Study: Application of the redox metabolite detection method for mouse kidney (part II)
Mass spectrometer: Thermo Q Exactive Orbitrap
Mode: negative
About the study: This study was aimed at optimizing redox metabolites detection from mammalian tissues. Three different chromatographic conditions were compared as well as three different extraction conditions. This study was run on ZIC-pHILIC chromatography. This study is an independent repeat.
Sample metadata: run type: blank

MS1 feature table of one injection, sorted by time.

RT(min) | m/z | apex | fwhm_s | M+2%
14.66 | 235.954 | 2.5e4 | 3 | -
14.66 | 292.892 | 2.4e4 | 4 | -
14.66 | 252.944 | 2.4e4 | 4 | -
14.69 | 170.028 | 4.3e4 | 7 | -
14.69 | 188.954 | 4.2e4 | 12 | -
14.69 | 450.817 | 4.0e4 | 6 | -
14.69 | 282.252 | 3.7e4 | 3 | -
14.69 | 221.118 | 3.2e4 | 4 | -
14.69 | 348.862 | 2.9e4 | 4 | -
14.69 | 292.192 | 2.6e4 | 6 | -
14.71 | 340.796 | 2.7e4 | 6 | -
14.71 | 197.903 | 5.8e4 | 46 | -
14.71 | 416.842 | 5.5e4 | 4 | -
14.71 | 255.900 | 4.3e4 | 6 | -
14.71 | 223.134 | 3.6e4 | 4 | -
14.71 | 251.947 | 3.4e4 | 4 | -
14.71 | 234.945 | 3.2e4 | 4 | -
14.71 | 122.025 | 3.0e4 | 7 | -
14.71 | 476.806 | 3.0e4 | 3 | -
14.71 | 297.153 | 2.8e4 | 15 | -
14.71 | 115.921 | 2.7e4 | 10 | -
14.71 | 304.861 | 2.7e4 | 7 | -
14.71 | 183.103 | 2.6e4 | 6 | -
14.71 | 460.845 | 2.6e4 | 16 | -
14.71 | 227.129 | 2.6e4 | 4 | -
14.71 | 356.875 | 2.5e4 | 4 | -
14.71 | 169.123 | 2.5e4 | 13 | -
14.74 | 410.825 | 5.5e4 | 4 | -
14.74 | 157.051 | 4.3e4 | 7 | -
14.74 | 410.837 | 4.2e4 | 12 | -
14.74 | 235.904 | 4.0e4 | 4 | -
14.74 | 259.921 | 3.1e4 | 10 | -
14.74 | 224.916 | 3.0e4 | 4 | -
14.74 | 173.082 | 2.8e4 | 6 | -
14.76 | 98.025 | 5.6e4 | 111 | -
14.76 | 118.041 | 5.1e4 | 19 | -
14.76 | 91.040 | 4.2e4 | 12 | -
14.76 | 322.862 | 3.7e4 | 4 | -
14.76 | 450.817 | 3.3e4 | 4 | -
14.76 | 227.071 | 2.5e4 | 4 | -
14.76 | 348.848 | 2.4e4 | 4 | -
14.79 | 235.121 | 5.4e4 | 23 | -
14.79 | 182.010 | 5.2e4 | 6 | -
14.79 | 72.970 | 3.6e4 | 12 | -
14.79 | 282.911 | 3.3e4 | 12 | -
14.79 | 454.829 | 3.0e4 | 4 | -
14.79 | 319.899 | 2.9e4 | 6 | -
14.79 | 254.925 | 2.7e4 | 4 | -
14.81 | 134.895 | 4.8e4 | 43 | -
14.81 | 384.815 | 4.6e4 | 4 | -
14.81 | 160.936 | 4.5e4 | 22 | -
14.81 | 111.009 | 4.2e4 | 34 | -
14.81 | 358.881 | 3.4e4 | 7 | -
14.81 | 194.877 | 3.2e4 | 9 | -
14.81 | 255.919 | 2.7e4 | 4 | -
14.81 | 292.192 | 2.7e4 | 4 | -
14.81 | 432.899 | 2.7e4 | 4 | -
14.81 | 274.887 | 2.6e4 | 10 | -
14.81 | 315.885 | 2.6e4 | 9 | -
14.81 | 266.901 | 2.4e4 | 9 | -
14.84 | 280.207 | 3.8e4 | 16 | -
14.84 | 249.171 | 3.3e4 | 4 | -
14.84 | 328.888 | 3.2e4 | 4 | -
14.84 | 476.807 | 3.1e4 | 9 | -
14.84 | 408.900 | 3.1e4 | 6 | -
14.84 | 292.891 | 2.9e4 | 4 | -
14.84 | 300.904 | 2.9e4 | 4 | -
14.84 | 306.859 | 2.9e4 | 3 | -
14.84 | 238.128 | 2.6e4 | 7 | -
14.84 | 340.796 | 2.6e4 | 6 | -
14.84 | 279.233 | 2.5e4 | 4 | -
14.84 | 221.155 | 2.5e4 | 4 | -
14.86 | 253.217 | 4.6e4 | 8 | -
14.86 | 160.950 | 3.8e4 | 6 | -
14.86 | 190.919 | 3.1e4 | 15 | -
14.86 | 291.894 | 3.0e4 | 6 | -
14.86 | 260.918 | 2.8e4 | 4 | -
14.86 | 431.031 | 2.6e4 | 4 | -
14.86 | 254.926 | 2.6e4 | 4 | -
14.86 | 393.102 | 2.5e4 | 7 | -
14.86 | 428.826 | 2.5e4 | 4 | -
14.86 | 429.838 | 2.5e4 | 4 | -
14.86 | 520.811 | 2.4e4 | 4 | -
14.89 | 141.092 | 4.8e4 | 28 | -
14.89 | 350.840 | 4.6e4 | 4 | -
14.89 | 102.056 | 4.4e4 | 18 | -
14.89 | 99.009 | 3.8e4 | 10 | -
14.89 | 96.960 | 3.5e4 | 10 | -
14.89 | 255.901 | 3.4e4 | 4 | -
14.89 | 316.882 | 3.1e4 | 6 | -
14.89 | 420.855 | 3.0e4 | 9 | -
14.89 | 300.842 | 2.9e4 | 3 | -
14.89 | 273.890 | 2.8e4 | 4 | -
14.89 | 199.098 | 2.8e4 | 7 | -
14.91 | 122.025 | 5.2e4 | 10 | -
14.91 | 110.025 | 5.1e4 | 45 | -
14.91 | 241.144 | 4.7e4 | 7 | -
14.91 | 88.040 | 3.6e4 | 9 | -
14.91 | 292.891 | 3.6e4 | 4 | -
14.91 | 294.135 | 3.3e4 | 9 | -
14.91 | 312.902 | 3.1e4 | 9 | -
14.91 | 131.071 | 3.1e4 | 7 | -
14.91 | 251.947 | 2.9e4 | 10 | -
14.91 | 235.904 | 2.9e4 | 13 | -
14.91 | 163.077 | 2.7e4 | 7 | -
14.94 | 116.932 | 5.2e4 | 6 | -
14.94 | 238.913 | 5.0e4 | 3 | -
14.94 | 127.076 | 4.2e4 | 24 | -
14.94 | 103.040 | 3.9e4 | 12 | -
14.94 | 319.899 | 3.3e4 | 4 | -
14.94 | 227.072 | 3.2e4 | 4 | -
14.94 | 107.050 | 3.0e4 | 9 | -
14.94 | 225.150 | 2.8e4 | 4 | -
14.94 | 238.128 | 2.8e4 | 4 | -
14.94 | 300.904 | 2.6e4 | 10 | -
14.96 | 318.888 | 2.5e4 | 13 | -
14.96 | 416.842 | 4.6e4 | 4 | -
14.96 | 371.066 | 4.5e4 | 16 | -
14.96 | 155.071 | 4.4e4 | 9 | -
14.96 | 145.123 | 4.3e4 | 21 | -
14.96 | 315.886 | 3.2e4 | 4 | -
14.96 | 358.881 | 3.2e4 | 7 | -
14.96 | 260.880 | 3.0e4 | 6 | -
14.96 | 348.862 | 3.0e4 | 3 | -
14.96 | 476.787 | 2.9e4 | 7 | -
14.96 | 355.878 | 2.8e4 | 6 | -
14.96 | 227.129 | 2.8e4 | 4 | -
14.96 | 235.953 | 2.8e4 | 4 | -
14.96 | 228.205 | 2.4e4 | 4 | -
14.99 | 91.040 | 5.5e4 | 45 | -
14.99 | 288.894 | 4.0e4 | 6 | -
14.99 | 187.098 | 3.8e4 | 18 | -
14.99 | 428.826 | 3.7e4 | 4 | -
14.99 | 330.860 | 3.3e4 | 4 | -
14.99 | 260.918 | 2.6e4 | 7 | -
14.99 | 431.030 | 2.5e4 | 4 | -
15.01 | 197.958 | 5.1e4 | 22 | -
15.01 | 255.901 | 2.9e4 | 4 | -
15.01 | 252.944 | 2.8e4 | 9 | -
15.04 | 292.891 | 4.8e4 | 4 | -
15.04 | 185.118 | 3.6e4 | 7 | -
15.04 | 310.902 | 3.6e4 | 3 | -
15.04 | 256.846 | 3.4e4 | 12 | -
15.04 | 223.134 | 3.4e4 | 6 | -
15.04 | 450.817 | 3.4e4 | 9 | -
15.04 | 408.900 | 3.4e4 | 10 | -
15.04 | 370.844 | 3.4e4 | 4 | -
15.04 | 350.839 | 2.6e4 | 4 | -
15.04 | 412.849 | 2.5e4 | 6 | -
15.04 | 254.913 | 2.5e4 | 6 | -
15.04 | 392.835 | 2.4e4 | 6 | -
15.06 | 169.123 | 4.1e4 | 6 | -
15.06 | 322.862 | 3.9e4 | 7 | -
15.06 | 150.002 | 3.6e4 | 10 | -
15.06 | 352.858 | 3.6e4 | 13 | -
15.06 | 134.986 | 3.2e4 | 6 | -
15.06 | 328.888 | 3.1e4 | 6 | -
15.06 | 115.921 | 2.9e4 | 9 | -
15.06 | 510.876 | 2.9e4 | 3 | -
15.06 | 360.858 | 2.7e4 | 4 | -
15.09 | 257.925 | 5.3e4 | 6 | -
15.09 | 150.938 | 5.2e4 | 51 | -
15.09 | 197.987 | 3.7e4 | 9 | -
15.09 | 155.071 | 3.4e4 | 7 | -
15.09 | 348.862 | 3.2e4 | 4 | -
15.09 | 234.945 | 3.1e4 | 12 | -
15.09 | 430.820 | 2.4e4 | 7 | -
15.11 | 185.082 | 4.9e4 | 54 | -
15.11 | 300.904 | 3.2e4 | 7 | -
15.11 | 320.864 | 2.8e4 | 6 | -
15.11 | 315.885 | 2.8e4 | 4 | -
15.11 | 221.182 | 2.7e4 | 10 | -
15.11 | 356.876 | 2.7e4 | 4 | -
15.11 | 279.233 | 2.5e4 | 4 | -
15.11 | 337.796 | 2.4e4 | 6 | -
15.14 | 112.999 | 5.5e4 | 30 | -
15.14 | 282.911 | 3.6e4 | 6 | -
15.14 | 312.902 | 3.4e4 | 10 | -
15.14 | 384.815 | 3.3e4 | 4 | -
15.14 | 432.899 | 2.9e4 | 4 | -
15.14 | 344.822 | 2.9e4 | 6 | -
15.14 | 274.888 | 2.8e4 | 12 | -
15.14 | 304.861 | 2.5e4 | 4 | -
15.14 | 392.834 | 2.4e4 | 4 | -
15.16 | 194.897 | 5.3e4 | 13 | -
15.16 | 162.894 | 4.4e4 | 24 | -
15.16 | 265.164 | 3.3e4 | 9 | -
15.16 | 408.829 | 2.9e4 | 6 | -
15.16 | 228.205 | 2.8e4 | 3 | -
15.16 | 338.796 | 2.8e4 | 4 | -
15.16 | 319.899 | 2.7e4 | 10 | -
15.16 | 321.896 | 2.4e4 | 6 | -
15.19 | 147.030 | 4.2e4 | 7 | -
15.19 | 221.182 | 3.8e4 | 6 | -
15.19 | 476.808 | 3.1e4 | 6 | -
15.19 | 337.797 | 3.0e4 | 4 | -
15.19 | 398.874 | 3.0e4 | 4 | -
15.19 | 238.128 | 2.8e4 | 10 | -
15.19 | 482.824 | 2.6e4 | 4 | -
15.19 | 438.867 | 2.5e4 | 7 | -
15.21 | 410.825 | 4.4e4 | 7 | -
15.21 | 297.917 | 4.1e4 | 12 | -
15.21 | 251.947 | 3.9e4 | 7 | -
15.21 | 221.155 | 3.7e4 | 3 | -
15.21 | 273.890 | 3.0e4 | 6 | -
15.21 | 224.916 | 2.9e4 | 6 | -
15.21 | 275.880 | 2.6e4 | 6 | -
15.24 | 179.056 | 3.5e4 | 10 | -
15.24 | 428.825 | 3.5e4 | 4 | -
15.24 | 420.855 | 3.0e4 | 4 | -
15.24 | 259.920 | 2.6e4 | 4 | -
15.26 | 156.955 | 5.7e4 | 46 | -
15.26 | 99.045 | 3.7e4 | 6 | -
15.26 | 339.200 | 3.6e4 | 13 | -
15.26 | 131.071 | 3.5e4 | 6 | -
15.26 | 93.019 | 3.2e4 | 7 | -
15.26 | 235.954 | 2.8e4 | 7 | -
15.26 | 510.876 | 2.6e4 | 9 | -
15.29 | 238.913 | 4.9e4 | 6 | -
15.29 | 146.025 | 4.8e4 | 21 | -
15.29 | 127.040 | 4.5e4 | 16 | -
15.29 | 194.896 | 4.5e4 | 9 | -
15.29 | 352.894 | 4.2e4 | 22 | -
15.29 | 155.071 | 4.0e4 | 18 | -
15.29 | 369.872 | 3.3e4 | 4 | -
15.29 | 299.914 | 3.2e4 | 6 | -
15.29 | 235.904 | 3.1e4 | 3 | -
15.29 | 322.862 | 3.1e4 | 9 | -
15.29 | 184.961 | 3.0e4 | 6 | -
15.29 | 432.817 | 2.7e4 | 9 | -
15.29 | 247.931 | 2.5e4 | 6 | -
15.31 | 227.071 | 3.4e4 | 7 | -
15.31 | 312.902 | 3.1e4 | 7 | -
15.31 | 249.171 | 2.8e4 | 4 | -
15.31 | 223.134 | 2.8e4 | 7 | -
15.34 | 117.056 | 4.2e4 | 13 | -
15.34 | 234.158 | 4.2e4 | 7 | -
15.34 | 172.886 | 4.1e4 | 7 | -
15.34 | 141.092 | 4.1e4 | 24 | -
15.34 | 185.118 | 3.9e4 | 6 | -
15.34 | 420.855 | 3.1e4 | 7 | -
15.34 | 350.840 | 2.9e4 | 6 | -
15.34 | 370.843 | 2.8e4 | 7 | -
15.36 | 213.186 | 4.7e4 | 31 | -
15.36 | 221.182 | 4.5e4 | 6 | -
15.36 | 352.859 | 3.0e4 | 4 | -
15.36 | 464.991 | 2.9e4 | 4 | -
15.36 | 362.867 | 2.8e4 | 4 | -
15.36 | 442.834 | 2.8e4 | 4 | -
15.36 | 392.836 | 2.8e4 | 4 | -
15.36 | 318.888 | 2.5e4 | 4 | -
15.36 | 236.174 | 2.5e4 | 4 | -
15.39 | 164.939 | 5.8e4 | 58 | -
15.39 | 119.050 | 5.1e4 | 19 | -
15.39 | 99.009 | 4.2e4 | 43 | -
15.39 | 223.076 | 3.1e4 | 4 | -
15.39 | 107.050 | 3.0e4 | 6 | -
15.39 | 369.871 | 2.8e4 | 6 | -
15.39 | 320.864 | 2.7e4 | 9 | -
15.39 | 275.881 | 2.4e4 | 4 | -
15.41 | 282.911 | 3.2e4 | 6 | -
15.41 | 122.033 | 4.4e4 | 27 | -
15.41 | 291.894 | 4.3e4 | 6 | -
15.41 | 370.869 | 3.4e4 | 6 | -
15.41 | 114.936 | 3.3e4 | 6 | -
15.41 | 182.010 | 3.1e4 | 6 | -
15.41 | 221.155 | 3.0e4 | 4 | -
15.41 | 196.936 | 2.9e4 | 7 | -
15.41 | 476.807 | 2.8e4 | 7 | -
15.41 | 254.926 | 2.8e4 | 4 | -
15.41 | 269.249 | 2.8e4 | 6 | -
15.41 | 274.888 | 2.8e4 | 9 | -
15.41 | 310.902 | 2.6e4 | 4 | -
15.41 | 92.025 | 2.5e4 | 6 | -
15.43 | 255.901 | 3.5e4 | 6 | -
15.44 | 99.045 | 3.8e4 | 9 | -
15.44 | 137.036 | 3.5e4 | 10 | -
15.44 | 265.164 | 3.2e4 | 4 | -
15.44 | 194.082 | 3.0e4 | 10 | -
15.44 | 111.009 | 2.8e4 | 10 | -
15.44 | 240.888 | 2.8e4 | 7 | -
15.44 | 297.153 | 2.6e4 | 4 | -
15.44 | 429.838 | 2.6e4 | 6 | -
15.44 | 236.174 | 2.5e4 | 4 | -
15.46 | 185.118 | 5.0e4 | 19 | -
15.46 | 426.860 | 3.7e4 | 4 | -
15.46 | 398.873 | 2.9e4 | 6 | -
15.46 | 249.171 | 2.8e4 | 4 | -
15.46 | 312.902 | 2.6e4 | 7 | -
15.49 | 350.871 | 5.5e4 | 18 | -
15.49 | 102.056 | 4.2e4 | 36 | -
15.49 | 160.949 | 3.7e4 | 7 | -
15.49 | 460.844 | 3.4e4 | 9 | -
15.49 | 292.891 | 3.3e4 | 15 | -
15.49 | 227.071 | 3.1e4 | 4 | -
15.49 | 308.883 | 3.1e4 | 3 | -
15.49 | 454.804 | 2.7e4 | 4 | -
15.49 | 392.836 | 2.6e4 | 7 | -
15.49 | 292.192 | 2.5e4 | 13 | -
15.49 | 458.853 | 2.5e4 | 4 | -
15.49 | 232.937 | 2.5e4 | 4 | -
15.51 | 223.134 | 3.7e4 | 6 | -
15.51 | 158.944 | 3.2e4 | 7 | -
15.51 | 143.035 | 3.0e4 | 7 | -
15.51 | 156.895 | 2.8e4 | 9 | -
15.54 | 128.997 | 4.9e4 | 52 | -
15.54 | 117.056 | 4.1e4 | 9 | -
15.54 | 238.913 | 4.0e4 | 7 | -
15.54 | 113.024 | 3.5e4 | 13 | -
15.54 | 235.954 | 3.5e4 | 6 | -
15.54 | 352.858 | 3.4e4 | 4 | -
15.54 | 179.056 | 3.0e4 | 6 | -
15.54 | 248.927 | 2.9e4 | 4 | -
15.54 | 234.158 | 2.8e4 | 19 | -
15.55 | 428.826 | 2.5e4 | 6 | -
15.56 | 234.933 | 5.3e4 | 6 | -
15.56 | 188.955 | 5.0e4 | 69 | -
15.56 | 92.022 | 4.6e4 | 34 | -
15.56 | 185.082 | 4.6e4 | 10 | -
15.56 | 322.863 | 4.2e4 | 9 | -
15.56 | 162.893 | 4.2e4 | 19 | -
15.56 | 280.207 | 3.8e4 | 4 | -
15.56 | 173.082 | 3.6e4 | 12 | -
15.56 | 255.919 | 3.2e4 | 6 | -
15.56 | 429.837 | 3.1e4 | 6 | -
15.56 | 221.118 | 2.7e4 | 4 | -
15.56 | 232.937 | 2.7e4 | 4 | -
15.56 | 224.916 | 2.5e4 | 7 | -
15.56 | 344.823 | 2.5e4 | 9 | -
15.56 | 390.831 | 2.4e4 | 4 | -
15.56 | 256.916 | 2.4e4 | 10 | -
15.58 | 72.970 | 4.6e4 | 51 | -
15.58 | 88.040 | 3.4e4 | 6 | -
15.58 | 291.894 | 3.2e4 | 12 | -
15.58 | 282.911 | 3.2e4 | 6 | -
15.58 | 322.872 | 3.1e4 | 9 | -
15.58 | 137.024 | 3.1e4 | 7 | -
15.58 | 161.009 | 3.1e4 | 6 | -
15.58 | 169.124 | 3.1e4 | 6 | -
15.58 | 297.153 | 2.9e4 | 15 | -
15.58 | 319.899 | 2.9e4 | 7 | -
15.58 | 187.098 | 2.5e4 | 7 | -
15.58 | 320.865 | 2.4e4 | 6 | -
15.61 | 194.897 | 4.8e4 | 15 | -
15.61 | 274.888 | 3.3e4 | 7 | -
15.61 | 197.903 | 3.2e4 | 6 | -
15.61 | 312.902 | 3.0e4 | 19 | -
15.61 | 294.831 | 2.8e4 | 10 | -
15.63 | 278.881 | 4.6e4 | 15 | -
15.63 | 172.886 | 4.4e4 | 21 | -
15.63 | 197.987 | 4.1e4 | 43 | -
15.63 | 155.071 | 3.8e4 | 6 | -
15.63 | 300.904 | 3.1e4 | 10 | -
15.63 | 273.890 | 2.7e4 | 4 | -
15.63 | 233.191 | 2.5e4 | 6 | -
15.66 | 127.076 | 4.7e4 | 15 | -
15.66 | 241.145 | 3.6e4 | 5 | -
15.66 | 355.878 | 2.9e4 | 7 | -
15.66 | 464.991 | 2.5e4 | 7 | -
15.68 | 116.933 | 5.8e4 | 10 | -
15.68 | 370.853 | 3.2e4 | 7 | -
15.68 | 200.174 | 3.0e4 | 12 | -
15.68 | 158.976 | 2.9e4 | 7 | -
15.68 | 299.044 | 2.4e4 | 4 | -
15.71 | 128.997 | 4.7e4 | 34 | -
15.71 | 156.955 | 4.4e4 | 18 | -
15.71 | 111.009 | 3.6e4 | 7 | -
15.71 | 157.051 | 3.5e4 | 18 | -
15.71 | 223.134 | 3.1e4 | 9 | -
15.71 | 168.961 | 2.7e4 | 13 | -
15.71 | 121.041 | 2.4e4 | 6 | -
15.73 | 149.097 | 4.8e4 | 13 | -
15.73 | 317.890 | 4.4e4 | 12 | -
15.73 | 160.949 | 3.8e4 | 12 | -
15.73 | 240.888 | 3.5e4 | 7 | -
15.73 | 114.936 | 3.5e4 | 6 | -
15.73 | 235.954 | 3.2e4 | 12 | -
15.73 | 168.949 | 3.1e4 | 6 | -
15.73 | 431.030 | 3.1e4 | 6 | -
15.73 | 103.040 | 2.8e4 | 6 | -
15.73 | 249.171 | 2.7e4 | 6 | -
15.73 | 460.845 | 2.6e4 | 9 | -
15.73 | 292.192 | 2.6e4 | 4 | -
15.73 | 160.893 | 2.4e4 | 22 | -
15.76 | 103.999 | 5.8e4 | 57 | -
15.76 | 220.147 | 4.0e4 | 15 | -
15.76 | 297.917 | 4.0e4 | 10 | -
15.76 | 234.945 | 3.7e4 | 9 | -
15.76 | 169.123 | 3.5e4 | 9 | -
15.76 | 319.900 | 3.1e4 | 4 | -
15.76 | 133.066 | 2.9e4 | 7 | -
15.76 | 254.926 | 2.9e4 | 3 | -
15.76 | 134.961 | 2.7e4 | 6 | -
15.76 | 330.860 | 2.6e4 | 4 | -
15.76 | 227.129 | 2.5e4 | 4 | -
15.78 | 223.028 | 5.4e4 | 19 | -
15.78 | 187.098 | 3.6e4 | 22 | -
15.78 | 134.895 | 3.1e4 | 10 | -
15.78 | 145.123 | 2.9e4 | 10 | -
15.78 | 266.929 | 2.8e4 | 7 | -
